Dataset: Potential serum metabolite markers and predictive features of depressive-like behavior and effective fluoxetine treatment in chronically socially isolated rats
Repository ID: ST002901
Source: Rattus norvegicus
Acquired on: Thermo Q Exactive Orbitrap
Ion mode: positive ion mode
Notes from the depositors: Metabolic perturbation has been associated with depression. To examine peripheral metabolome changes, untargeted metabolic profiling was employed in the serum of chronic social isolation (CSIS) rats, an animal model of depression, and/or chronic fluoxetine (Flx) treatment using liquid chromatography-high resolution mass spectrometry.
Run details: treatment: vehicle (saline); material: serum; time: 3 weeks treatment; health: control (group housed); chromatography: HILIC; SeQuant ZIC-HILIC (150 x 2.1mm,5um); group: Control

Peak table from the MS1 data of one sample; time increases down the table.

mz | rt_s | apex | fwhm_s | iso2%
155.068 | 554 | 7.9e5 | 10 | -
103.086 | 554 | 5.4e5 | 10 | -
124.334 | 554 | 4.3e5 | 16 | -
71.072 | 554 | 1.6e5 | 17 | -
237.871 | 554 | 1.0e5 | 16 | -
480.308 | 558 | 6.5e5 | 10 | -
146.117 | 561 | 1.5e6 | 13 | -
144.102 | 561 | 1.0e6 | 10 | -
90.091 | 561 | 7.8e5 | 16 | -
584.333 | 561 | 5.2e5 | 13 | -
189.123 | 561 | 3.8e5 | 13 | -
586.349 | 561 | 3.6e5 | 13 | -
105.110 | 561 | 2.7e5 | 13 | -
83.068 | 561 | 1.9e5 | 29 | -
381.258 | 561 | 1.8e5 | 36 | -
342.336 | 561 | 1.4e5 | 32 | -
506.359 | 564 | 1.4e6 | 20 | -
248.149 | 564 | 9.5e5 | 13 | -
204.123 | 564 | 9.4e5 | 16 | -
157.096 | 564 | 4.5e5 | 10 | -
382.270 | 564 | 3.7e5 | 26 | -
245.149 | 564 | 3.1e5 | 22 | -
538.349 | 564 | 2.9e5 | 10 | -
120.102 | 568 | 1.4e6 | 13 | -
162.110 | 568 | 1.4e6 | 19 | -
144.065 | 568 | 9.1e5 | 16 | -
168.065 | 568 | 7.5e5 | 13 | -
129.102 | 568 | 5.5e5 | 19 | -
111.055 | 568 | 3.4e5 | 16 | -
279.133 | 568 | 1.4e5 | 22 | -
264.268 | 568 | 1.2e5 | 26 | -
69.045 | 568 | 7.5e4 | 22 | -
266.074 | 571 | 1.1e6 | 16 | -
102.091 | 571 | 1.1e6 | 13 | -
380.255 | 571 | 8.5e5 | 32 | -
212.091 | 571 | 6.3e5 | 10 | -
74.060 | 571 | 5.8e5 | 13 | -
113.047 | 571 | 5.6e5 | 13 | -
77.091 | 571 | 4.7e5 | 10 | -
221.091 | 571 | 4.5e5 | 13 | -
221.110 | 571 | 4.3e5 | 39 | -
82.048 | 571 | 3.9e5 | 92 | -
162.075 | 571 | 2.2e5 | 26 | -
203.081 | 571 | 2.1e5 | 10 | -
88.050 | 571 | 2.1e5 | 16 | -
510.317 | 571 | 1.9e5 | 13 | -
194.117 | 571 | 1.6e5 | 32 | -
124.039 | 571 | 1.1e5 | 36 | -
218.138 | 571 | 9.7e4 | 22 | -
808.580 | 571 | 8.8e4 | 26 | -
110.060 | 571 | 6.6e4 | 26 | -
106.052 | 571 | 6.5e4 | 36 | -
76.039 | 571 | 6.2e4 | 36 | -
93.044 | 571 | 6.2e4 | 23 | -
82.052 | 571 | 5.3e4 | 26 | -
103.039 | 574 | 1.1e6 | 10 | -
512.333 | 574 | 9.6e5 | 19 | -
159.112 | 574 | 7.0e5 | 10 | -
443.260 | 574 | 4.4e5 | 13 | -
172.956 | 574 | 4.3e5 | 16 | -
85.028 | 574 | 3.8e5 | 16 | -
215.979 | 574 | 2.0e5 | 19 | -
126.054 | 574 | 1.0e5 | 32 | -
378.239 | 574 | 1.0e5 | 29 | -
83.081 | 574 | 9.3e4 | 79 | -
602.342 | 574 | 8.8e4 | 13 | -
85.061 | 574 | 7.4e4 | 32 | -
829.713 | 574 | 7.3e4 | 29 | -
147.076 | 577 | 1.7e6 | 10 | -
123.096 | 577 | 1.4e6 | 13 | -
80.049 | 577 | 8.7e5 | 13 | -
576.327 | 577 | 8.4e5 | 13 | -
64.016 | 577 | 5.8e5 | 52 | -
213.982 | 577 | 5.2e5 | 16 | -
249.008 | 577 | 5.0e5 | 10 | -
758.566 | 577 | 3.7e5 | 29 | -
328.138 | 577 | 3.7e5 | 26 | -
219.133 | 577 | 3.5e5 | 10 | -
105.042 | 577 | 3.4e5 | 74 | -
552.328 | 577 | 3.0e5 | 19 | -
203.052 | 577 | 2.9e5 | 16 | -
127.039 | 577 | 2.6e5 | 16 | -
782.566 | 577 | 2.1e5 | 32 | -
133.060 | 577 | 2.1e5 | 19 | -
558.317 | 577 | 1.9e5 | 19 | -
125.106 | 577 | 1.7e5 | 19 | -
786.597 | 577 | 1.7e5 | 29 | -
120.065 | 577 | 1.3e5 | 36 | -
97.028 | 577 | 1.2e5 | 16 | -
310.128 | 577 | 1.2e5 | 26 | -
79.041 | 577 | 1.2e5 | 36 | -
171.149 | 577 | 1.1e5 | 39 | -
383.115 | 577 | 9.9e4 | 16 | -
107.060 | 577 | 6.3e4 | 36 | -
122.071 | 580 | 1.4e6 | 16 | -
180.086 | 580 | 1.1e6 | 19 | -
126.066 | 580 | 8.2e5 | 19 | -
378.159 | 580 | 7.7e5 | 19 | -
76.076 | 580 | 7.5e5 | 13 | -
167.081 | 580 | 7.3e5 | 19 | -
592.322 | 580 | 6.1e5 | 13 | -
114.091 | 580 | 4.4e5 | 13 | -
359.103 | 580 | 3.7e5 | 19 | -
145.049 | 580 | 3.1e5 | 23 | -
357.105 | 580 | 3.0e5 | 23 | -
516.115 | 580 | 2.9e5 | 16 | -
244.117 | 580 | 2.3e5 | 10 | -
760.579 | 580 | 1.6e5 | 23 | -
811.601 | 580 | 1.3e5 | 26 | -
163.060 | 580 | 1.3e5 | 23 | -
230.138 | 580 | 1.2e5 | 26 | -
297.143 | 580 | 8.2e4 | 23 | -
413.136 | 583 | 1.6e6 | 16 | 5
159.114 | 583 | 1.5e6 | 19 | -
315.111 | 583 | 4.8e5 | 13 | -
98.096 | 583 | 3.9e5 | 10 | -
86.060 | 583 | 2.1e5 | 19 | -
195.122 | 583 | 7.6e4 | 16 | -
130.159 | 587 | 1.8e5 | 39 | -
102.127 | 587 | 1.4e5 | 23 | -
174.127 | 587 | 7.9e4 | 16 | -
247.128 | 590 | 8.8e5 | 16 | -
245.160 | 590 | 4.5e5 | 16 | -
122.027 | 590 | 1.3e5 | 16 | -
66.034 | 590 | 1.3e5 | 169 | -
122.096 | 590 | 9.7e4 | 13 | -
213.982 | 593 | 9.9e5 | 19 | -
165.054 | 593 | 3.9e5 | 10 | -
119.083 | 597 | 9.4e5 | 13 | -
873.072 | 597 | 3.7e5 | 16 | -
872.074 | 597 | 3.3e5 | 16 | -
79.228 | 597 | 1.0e5 | 10 | -
73.034 | 597 | 9.5e4 | 20 | -
144.095 | 600 | 6.7e5 | 13 | -
118.121 | 600 | 4.8e5 | 22 | -
550.061 | 600 | 4.1e5 | 16 | -
874.071 | 600 | 3.9e5 | 16 | -
605.058 | 600 | 3.2e5 | 20 | -
90.060 | 600 | 2.2e5 | 10 | -
495.059 | 600 | 1.3e5 | 16 | -
503.048 | 600 | 1.2e5 | 16 | -
527.047 | 600 | 1.2e5 | 19 | -
418.552 | 600 | 1.2e5 | 20 | -
130.067 | 603 | 1.5e6 | 13 | -
121.064 | 603 | 1.1e6 | 13 | -
236.162 | 603 | 9.7e5 | 13 | -
127.075 | 603 | 7.3e5 | 13 | -
91.054 | 603 | 6.8e5 | 13 | -
156.074 | 603 | 6.0e5 | 13 | -
191.104 | 603 | 5.7e5 | 13 | -
137.059 | 603 | 5.4e5 | 13 | -
164.070 | 603 | 4.5e5 | 10 | -
71.037 | 603 | 4.5e5 | 23 | -
160.075 | 603 | 3.4e5 | 19 | -
124.085 | 603 | 3.2e5 | 10 | -
95.049 | 603 | 3.1e5 | 10 | -
102.055 | 603 | 2.6e5 | 13 | -
255.133 | 606 | 1.4e6 | 13 | -
119.093 | 606 | 6.4e5 | 19 | -
145.049 | 606 | 5.3e5 | 26 | -
295.128 | 606 | 3.9e5 | 13 | -
118.099 | 609 | 9.6e5 | 16 | -
273.120 | 609 | 6.2e5 | 10 | -
118.052 | 609 | 4.6e5 | 22 | -
110.020 | 609 | 3.8e5 | 16 | -
84.911 | 613 | 1.5e6 | 10 | -
201.990 | 613 | 6.8e5 | 13 | -
160.036 | 613 | 4.2e5 | 10 | -
203.987 | 613 | 3.0e5 | 16 | -
121.081 | 616 | 1.6e6 | 10 | -
157.097 | 616 | 6.0e5 | 10 | -
160.096 | 616 | 5.5e5 | 10 | -
312.110 | 616 | 2.4e5 | 16 | -
68.049 | 616 | 2.1e5 | 10 | -
816.700 | 616 | 1.2e5 | 16 | -
261.144 | 616 | 1.2e5 | 13 | -
112.076 | 616 | 9.2e4 | 20 | -
496.338 | 619 | 1.2e6 | 20 | -
158.081 | 619 | 7.7e5 | 16 | -
520.339 | 619 | 5.2e5 | 23 | -
544.339 | 619 | 3.8e5 | 20 | -
79.029 | 619 | 3.8e5 | 156 | -
148.096 | 619 | 3.8e5 | 16 | -
124.039 | 619 | 3.2e5 | 13 | -
138.995 | 619 | 2.2e5 | 23 | -
120.065 | 619 | 2.1e5 | 13 | -
522.353 | 619 | 1.7e5 | 20 | -
344.096 | 619 | 1.5e5 | 13 | -
782.566 | 619 | 1.2e5 | 16 | -
168.065 | 619 | 1.2e5 | 13 | -
759.568 | 619 | 9.2e4 | 16 | -
810.596 | 619 | 8.3e4 | 16 | -
86.908 | 622 | 1.6e6 | 20 | -
245.149 | 622 | 1.4e6 | 13 | -
178.086 | 622 | 1.1e6 | 10 | -
456.185 | 622 | 8.2e5 | 20 | -
182.985 | 622 | 7.0e5 | 23 | -
125.937 | 622 | 5.3e5 | 20 | -
197.000 | 622 | 2.2e5 | 20 | -
127.935 | 622 | 2.2e5 | 13 | -
